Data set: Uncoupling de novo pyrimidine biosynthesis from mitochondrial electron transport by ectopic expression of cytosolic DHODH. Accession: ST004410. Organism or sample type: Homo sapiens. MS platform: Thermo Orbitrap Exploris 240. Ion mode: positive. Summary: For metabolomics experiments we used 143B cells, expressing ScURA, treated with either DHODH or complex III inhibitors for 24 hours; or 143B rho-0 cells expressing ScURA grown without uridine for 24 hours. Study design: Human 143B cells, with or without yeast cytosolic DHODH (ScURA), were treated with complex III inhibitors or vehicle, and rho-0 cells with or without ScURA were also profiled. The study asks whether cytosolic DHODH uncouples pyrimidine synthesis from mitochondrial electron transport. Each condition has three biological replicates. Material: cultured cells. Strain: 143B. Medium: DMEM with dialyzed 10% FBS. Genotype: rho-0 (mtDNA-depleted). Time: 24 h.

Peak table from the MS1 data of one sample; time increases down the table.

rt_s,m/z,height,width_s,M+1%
889,558.831,2.4e5,6,-
889,600.733,1.1e5,7,-
889,724.734,7.2e4,6,-
889,640.751,7.2e4,8,-
889,496.766,6.4e4,6,-
889,786.734,6.0e4,6,-
890,328.866,2.0e5,9,-
890,472.786,1.9e5,8,-
890,284.876,1.6e5,11,-
890,412.848,1.6e5,8,-
890,534.761,1.4e5,6,-
890,240.886,1.3e5,8,-
890,596.787,1.2e5,12,-
890,534.787,1.1e5,13,-
890,680.769,1.1e5,9,-
890,702.752,1.1e5,7,-
890,430.794,8.8e4,8,-
890,616.707,8.0e4,10,-
890,764.752,7.1e4,7,-
890,251.054,5.4e4,23,-
891,428.797,3.9e5,11,-
891,494.768,2.5e5,9,-
891,556.769,1.1e5,7,-
891,618.769,9.5e4,7,-
891,718.725,7.2e4,16,-
891,656.725,6.6e4,7,-
891,802.708,5.6e4,8,-
892,388.804,5.3e5,16,-
892,80.954,3.8e5,15,-
892,324.830,2.3e5,12,-
892,450.804,1.9e5,14,-
892,390.802,1.2e5,10,-
892,428.822,1.2e5,12,-
892,696.744,9.2e4,15,-
892,122.946,8.3e4,11,-
892,368.820,7.1e4,13,-
892,572.743,6.9e4,15,-
892,578.751,6.7e4,10,-
892,780.726,6.1e4,9,-
893,236.909,6.8e5,22,-
893,366.822,3.7e5,12,-
893,510.742,1.7e5,15,-
893,574.805,1.4e5,14,-
893,512.805,1.3e5,14,-
893,344.840,9.6e4,12,-
893,528.779,8.6e4,13,-
893,406.776,7.8e4,13,-
893,164.898,7.7e4,8,-
893,634.743,7.7e4,15,-
893,138.919,6.0e4,7,-
893,734.699,5.8e4,14,-
893,512.740,5.7e4,14,-
893,632.681,5.3e4,12,-
894,216.868,9.2e5,11,-
894,96.928,5.5e5,12,-
894,296.847,2.6e5,21,-
894,404.778,2.6e5,12,-
894,444.770,2.1e5,14,-
894,218.866,1.9e5,10,-
894,232.842,1.3e5,9,-
894,488.760,1.2e5,14,-
894,340.804,1.1e5,12,-
894,444.796,7.9e4,10,-
894,606.753,7.0e4,8,-
894,233.079,6.0e4,13,-
894,238.907,5.9e4,21,-
894,374.795,5.6e4,17,-
894,260.858,5.6e4,11,-
894,198.923,5.5e4,19,-
895,298.814,6.6e5,11,-
895,466.778,1.3e5,13,-
895,612.761,1.2e5,14,-
895,590.779,1.1e5,13,-
895,628.735,9.7e4,10,-
895,550.761,7.8e4,14,-
895,446.769,7.2e4,12,-
895,550.735,7.0e4,19,-
895,384.794,7.0e4,11,-
895,650.717,6.1e4,10,-
895,360.814,5.2e4,10,-
895,356.778,5.2e4,10,-
896,338.806,4.0e5,11,-
896,274.865,3.2e5,16,-
896,332.162,2.7e5,22,20
896,300.812,1.8e5,11,-
896,526.716,1.2e5,12,-
896,420.752,1.0e5,10,-
896,460.744,9.4e4,12,-
896,398.770,7.7e4,10,-
896,712.718,7.6e4,13,-
896,170.096,6.7e4,178,-
896,482.752,6.7e4,10,-
896,544.753,6.6e4,9,-
896,180.872,6.1e4,9,-
896,644.709,5.0e4,8,-
897,250.051,7.6e5,23,-
897,252.883,2.8e5,12,-
897,382.796,2.2e5,11,-
897,354.780,1.4e5,9,-
897,277.095,1.4e5,19,18
897,243.981,1.3e5,19,-
897,232.040,1.1e5,21,-
897,314.788,9.7e4,8,-
897,290.839,9.4e4,11,-
897,504.734,9.0e4,10,-
897,542.690,5.3e4,9,-
897,750.673,5.1e4,8,-
897,214.927,2.0e5,19,-
897,312.821,1.2e5,13,-
897,566.734,5.9e4,9,-
898,334.803,1.0e5,15,-
898,276.863,6.3e4,10,-
902,203.223,1.1e5,66,-
903,318.829,1.4e5,24,-
905,358.821,1.0e5,14,-
907,424.793,6.0e4,15,-
907,402.811,5.4e4,13,-
908,518.787,8.5e4,11,-
910,686.778,6.1e4,10,-
910,540.795,5.0e4,19,-
911,168.946,6.5e5,8,-
912,418.857,1.7e5,16,-
913,356.856,6.6e5,17,-
913,380.875,5.7e5,15,-
913,396.849,4.3e5,18,-
913,446.847,4.0e5,15,-
913,318.900,3.9e5,17,-
913,402.883,3.0e5,16,-
913,424.865,2.8e5,15,-
913,462.821,2.7e5,14,-
913,208.939,1.9e5,20,-
913,440.838,1.8e5,11,-
913,486.839,1.8e5,15,-
913,502.813,1.7e5,14,-
913,486.865,1.7e5,15,-
913,552.811,1.6e5,13,-
913,252.928,1.5e5,18,-
913,568.785,1.4e5,10,-
913,508.847,1.2e5,13,-
913,524.821,1.2e5,22,-
913,502.839,1.2e5,14,-
913,570.847,1.1e5,16,-
913,586.821,1.0e5,14,-
913,526.883,9.8e4,17,-
913,480.857,9.2e4,14,-
913,670.804,9.1e4,13,-
913,464.883,9.0e4,17,-
913,296.918,8.6e4,22,-
913,592.829,8.5e4,14,-
913,358.893,8.1e4,19,-
913,548.865,8.0e4,16,-
913,542.857,8.0e4,15,-
913,292.882,7.9e4,17,-
913,608.803,7.8e4,13,-
913,530.829,7.8e4,12,-
913,632.848,7.7e4,16,-
913,314.903,7.7e4,15,-
913,630.785,7.7e4,8,-
913,648.822,7.4e4,16,-
913,546.803,7.3e4,17,-
913,654.830,7.1e4,15,-
913,584.759,7.1e4,11,-
913,716.830,6.7e4,16,-
913,614.811,6.5e4,14,-
913,564.839,5.9e4,22,-
913,692.785,5.8e4,12,-
913,636.793,5.6e4,13,-
913,658.775,5.5e4,6,-
913,608.778,5.3e4,13,-
913,330.877,5.0e4,23,-
914,532.820,7.3e4,41,-
914,492.802,6.7e4,35,-
914,700.785,6.0e4,26,-
916,576.785,5.8e4,26,-
917,638.785,5.7e4,26,-
917,600.829,5.2e4,19,-
918,644.793,6.9e4,18,-
918,432.838,6.9e4,24,-
919,476.828,9.1e4,23,-
919,622.811,7.7e4,22,-
919,706.793,5.9e4,23,-
919,722.767,5.5e4,18,-
919,666.775,5.0e4,17,-
920,538.828,1.3e5,21,-
921,454.846,1.5e5,25,-
921,684.811,9.3e4,20,-
921,560.810,9.1e4,22,-
921,410.882,7.5e4,25,-
922,326.874,3.8e5,29,-
922,304.892,1.0e5,30,-
923,286.881,6.0e5,33,-
923,343.145,2.6e5,33,29
923,348.881,2.1e5,30,-
923,516.846,1.3e5,26,-
923,568.809,1.1e5,27,-
923,494.864,9.0e4,23,-
924,392.845,2.0e5,25,-
924,578.847,7.8e4,23,-
925,432.864,1.1e5,29,-
926,370.863,2.0e5,29,-
926,630.810,7.1e4,29,-
927,590.792,7.7e4,25,-
927,554.802,7.0e4,35,-
927,322.890,5.7e4,27,-
928,74.097,7.3e4,3,-
929,546.828,1.3e5,32,-
929,448.812,6.8e4,33,-
930,342.848,2.3e5,39,-
930,408.819,1.1e5,35,-
930,282.910,8.2e4,35,-
930,202.922,5.2e4,47,-
931,386.837,1.2e5,38,-
931,470.820,8.6e4,39,-
932,484.827,1.7e5,34,-
933,682.774,9.9e4,29,-
934,302.855,3.4e5,43,-
934,318.829,8.9e4,22,-
934,606.766,7.2e4,26,-
934,426.856,6.1e4,45,-
934,282.871,5.2e4,46,-
934,766.756,5.1e4,25,-
935,280.873,5.2e5,51,-
936,194.085,8.6e5,43,-
936,364.855,1.1e5,36,-
937,462.845,4.2e5,39,-
937,296.847,1.3e5,28,-
937,584.784,7.4e4,27,-
937,320.865,5.2e4,29,-
938,660.792,1.4e5,32,-
938,562.801,9.4e4,31,-
938,448.838,6.2e4,43,-
941,258.891,5.4e5,37,-
941,478.819,2.6e5,30,-
941,500.801,1.3e5,24,-
942,440.863,5.3e5,43,-
942,456.837,3.1e5,30,-
942,698.748,7.2e4,24,-
944,274.865,1.0e5,29,-
945,676.766,9.6e4,23,-
945,202.925,7.0e4,45,-
946,236.909,5.6e5,40,-
946,638.810,1.8e5,36,-
946,494.793,8.7e4,19,-
947,654.784,1.1e5,26,-
947,450.829,5.5e4,26,-
948,418.881,7.2e5,51,-
949,434.855,3.5e5,37,-
949,472.811,7.5e4,26,-
951,616.827,2.4e5,43,-
952,610.821,1.4e5,31,-
952,252.883,6.0e4,26,-
953,632.802,1.2e5,33,-
953,277.095,8.4e4,15,-
953,808.766,5.2e4,26,-
955,792.793,8.5e4,32,-
955,814.774,6.9e4,28,-
956,588.838,1.4e5,36,-
956,156.077,6.2e4,33,-
958,193.998,9.7e5,44,-
958,412.873,3.3e5,42,-
959,786.784,5.7e4,32,-
960,131.070,1.1e5,273,-
961,594.845,3.5e5,78,-
961,214.927,2.2e5,56,-
961,566.857,5.8e4,25,-
961,770.811,1.3e5,78,-
962,390.891,1.5e5,57,-
969,748.829,2.1e5,80,-
969,596.821,7.5e4,78,-
970,289.237,6.6e4,212,-
973,171.138,6.1e4,187,-
974,242.158,5.1e4,157,-
975,254.160,9.6e4,502,-
975,298.186,8.7e4,501,-
976,191.111,5.7e4,116,-
976,184.073,5.6e4,58,-
976,302.976,9.6e4,124,-
976,414.863,6.0e4,78,-
977,572.863,5.6e5,98,5
979,594.832,7.1e4,80,-
979,252.144,6.6e4,179,-
980,212.099,2.5e5,5,-
980,177.975,1.0e5,94,-
980,380.301,6.4e4,495,-
981,168.123,1.1e5,246,-
981,420.857,1.0e5,121,-
983,418.869,6.2e4,96,-
984,98.071,5.0e4,26,-
985,212.088,9.6e4,38,-
985,102.055,5.4e4,183,-
986,412.864,1.0e5,81,-
987,158.961,1.5e5,96,-
987,409.853,9.0e4,71,-
988,155.154,1.8e5,648,-
989,235.966,2.5e5,100,-
989,280.994,2.1e5,104,-
989,315.942,1.3e5,100,-
990,396.887,1.4e5,93,-
990,212.089,9.1e4,21,-
991,212.099,2.8e5,4,17
991,308.091,9.1e4,74,-
991,297.243,6.1e4,492,-
993,344.228,1.0e5,503,-
993,306.264,7.6e4,194,-
993,286.238,6.4e4,239,-
993,606.801,6.2e4,75,-
995,353.939,8.9e4,74,-
995,354.940,8.5e4,75,-
995,222.029,6.4e4,80,-
995,281.948,5.1e4,128,-
996,190.107,5.3e5,177,-
996,257.948,1.2e5,116,-
996,393.920,1.0e5,71,-
996,267.144,6.4e4,259,-
997,195.123,7.4e5,420,-
997,271.227,2.1e5,200,-
997,283.175,1.0e5,348,-
997,210.134,7.3e4,245,-
999,257.978,2.2e5,100,-
999,704.863,1.8e5,65,-
999,178.975,1.2e5,91,-
999,431.909,8.1e4,68,-
1000,176.976,6.6e4,91,-
1001,550.881,8.6e5,81,-
1001,550.869,1.3e5,66,-
1002,726.846,2.4e5,72,-
1002,398.875,1.3e5,92,-
1002,238.129,9.6e4,493,-
1002,376.893,7.8e4,73,-
1003,214.099,1.1e5,96,-
1003,430.837,8.6e4,89,-
1003,375.921,5.1e4,96,-
1003,588.826,9.5e4,50,-
1004,212.089,1.1e5,12,-
1004,239.967,1.0e5,99,-
1005,584.819,7.3e4,58,-
1006,572.850,1.1e5,77,-
1006,374.905,1.0e5,76,-
1006,176.975,7.9e4,18,-
1006,431.835,5.4e4,82,-
1006,369.962,5.3e4,60,-
1007,528.899,6.5e5,68,5
1007,552.857,1.1e5,62,-
1007,175.096,1.1e5,419,-
1007,566.845,1.0e5,57,-
1007,273.918,7.4e4,87,-
1007,397.993,6.7e4,69,-
1007,574.827,5.2e4,53,-
1008,123.040,1.5e5,141,-
1008,274.915,5.4e4,90,-
1009,212.089,1.3e5,7,-
1009,176.967,9.3e4,30,-
1010,148.097,1.4e5,242,-
1011,212.099,2.6e5,6,18
1011,196.080,1.3e5,106,-
1011,259.966,1.1e5,100,-
1011,585.817,5.6e4,70,-
1012,392.915,1.1e5,77,-
1012,574.839,1.1e5,65,-
1012,390.882,8.4e4,73,-
1012,610.809,5.6e4,75,-
1012,607.799,5.5e4,67,-
1013,284.197,8.0e5,104,-
1013,255.232,7.9e4,186,-
1014,212.089,1.1e5,4,-
1014,275.913,6.9e4,8,-
1016,416.873,6.3e4,109,-
1017,408.855,7.8e4,68,-
1018,227.201,1.1e5,245,-
1018,213.095,1.1e5,96,-
1018,290.944,7.9e4,92,-
1019,195.088,1.7e5,116,-
1021,178.107,2.1e5,231,-
1021,285.200,1.3e5,102,-
1021,107.070,7.3e4,207,-
1022,256.175,1.5e5,288,-
1022,257.153,1.4e5,82,-
1022,212.089,1.2e5,53,-
1022,388.181,5.9e4,56,-
1022,215.094,5.8e4,94,-
1023,212.090,1.2e5,20,-
1023,286.213,9.3e4,111,-
1023,176.966,7.1e4,14,-
1023,253.216,6.2e4,196,-
1023,314.944,5.5e4,106,-
1024,273.955,8.6e4,72,-
1024,158.986,6.5e4,170,-
1025,97.991,1.7e5,139,-
1025,156.991,1.6e5,187,-
1025,115.964,9.5e4,167,-
1026,279.960,6.6e4,95,-
1026,212.149,5.6e4,186,-
1027,299.258,1.1e5,192,-
1027,277.927,1.1e5,96,-
1027,139.018,1.0e5,148,-
1027,212.102,1.0e5,43,-
1027,282.155,5.2e4,450,-
1029,146.081,6.1e4,242,-
1029,296.971,5.9e4,90,-
1030,255.945,2.0e5,89,-
